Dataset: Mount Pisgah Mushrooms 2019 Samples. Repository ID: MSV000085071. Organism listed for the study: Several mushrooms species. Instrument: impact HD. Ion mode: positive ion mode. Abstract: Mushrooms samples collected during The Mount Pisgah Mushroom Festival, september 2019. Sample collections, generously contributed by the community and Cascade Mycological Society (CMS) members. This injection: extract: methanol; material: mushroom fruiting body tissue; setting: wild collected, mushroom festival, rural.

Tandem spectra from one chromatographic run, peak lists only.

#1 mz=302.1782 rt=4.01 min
302.1778 999, 198.1092 233, 187.0533 29, 171.0586 36, 147.0565 83
133.0774 57, 106.0462 64, 105.0426 916, 103.0274 57, 79.0237 32

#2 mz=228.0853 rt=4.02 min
228.0862 999, 196.0547 94, 169.0641 121, 168.0590 993, 167.0504 175
141.0455 151, 105.0422 107, 98.9462 80, 93.0403 78, 91.0254 66

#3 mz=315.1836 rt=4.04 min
315.1828 203, 269.1759 347, 254.1526 210, 251.1637 188, 227.1249 145
213.1095 435, 213.0726 250, 197.1130 151, 187.0549 999, 159.0944 150

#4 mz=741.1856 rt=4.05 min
739.4027 62, 739.3442 56, 622.0336 111, 288.0467 55, 287.0428 217
165.0323 38, 148.0237 87, 147.0205 999, 119.0224 52, 105.0438 43

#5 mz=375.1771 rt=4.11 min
375.1765 41, 233.0987 55, 232.0956 356, 155.0381 15, 145.0605 113
144.0572 999, 143.0493 28, 117.0431 24

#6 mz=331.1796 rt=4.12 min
331.1798 593, 285.1711 96, 267.1617 89, 243.1215 145, 229.1052 223
215.0893 234, 204.0910 116, 203.0881 999, 187.0566 113, 161.0380 113

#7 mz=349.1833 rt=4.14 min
287.1881 38, 219.1308 75, 202.1046 105, 189.1424 37, 173.1124 81
133.0760 36, 132.0276 102, 131.0242 999, 121.0760 36, 103.0268 222

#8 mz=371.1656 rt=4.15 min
371.1643 999, 369.1521 85, 313.1677 133, 232.0939 239, 173.1130 102
144.0580 752, 133.0753 76, 107.0586 186, 105.0420 119, 86.0650 76

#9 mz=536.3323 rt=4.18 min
519.3220 76, 518.3193 191, 297.1686 37, 186.0850 27, 185.0559 65
184.0531 999, 177.0351 39, 124.9749 37, 104.0797 228, 86.0646 38

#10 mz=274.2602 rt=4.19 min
274.2601 999, 257.2527 26, 256.2485 174, 230.2314 32, 212.2199 11
106.0589 93, 102.0635 39, 88.0458 80, 85.0723 7, 70.0329 30

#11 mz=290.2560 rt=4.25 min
290.2557 413, 272.2433 63, 243.2344 176, 242.2320 999, 144.0568 18
122.0546 19, 118.0603 87, 105.0423 15, 88.0455 185, 74.0290 22

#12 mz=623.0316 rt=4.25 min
623.0320 999, 558.0150 288, 540.0026 814, 477.9847 267, 475.9903 180
455.9821 124, 415.9663 83, 413.9699 93, 393.9636 148, 331.9445 87
